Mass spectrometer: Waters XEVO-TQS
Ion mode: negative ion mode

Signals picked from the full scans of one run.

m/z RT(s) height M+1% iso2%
230.568 414 2.4e7 - -
230.953 414 2.4e7 - -
230.824 414 2.4e7 - -
230.888 414 2.3e7 - -
230.504 414 2.2e7 - -
159.681 414 1.7e7 - -
236.780 414 1.4e7 - -
236.908 414 1.3e7 - -
236.972 414 1.3e7 - -
236.523 414 1.2e7 - -
61.891 414 8.0e6 - -
234.538 416 3.2e7 - -
232.361 416 3.1e7 - -
232.233 416 1.7e7 - -
236.716 416 1.2e7 - -
232.297 418 2.5e7 - -
230.248 418 1.1e7 - -
232.169 418 9.2e6 - -
259.383 418 5.0e6 - -
234.346 420 2.3e7 - -
234.282 420 2.0e7 - -
249.970 420 1.7e7 - -
250.034 420 1.7e7 - -
249.906 420 1.2e7 - -
237.036 420 1.2e7 - -
257.910 420 1.1e7 - -
257.846 420 1.1e7 - -
234.218 420 1.1e7 - -
257.590 420 9.2e6 - -
353.059 420 9.0e6 - -
257.974 420 8.4e6 - -
257.526 420 8.4e6 - -
255.221 420 4.9e6 - -
230.376 422 1.7e7 - -
255.669 422 1.5e7 - -
255.541 422 1.5e7 - -
255.477 422 1.4e7 - -
257.718 422 1.1e7 - -
236.395 422 1.1e7 - -
257.654 422 9.7e6 - -
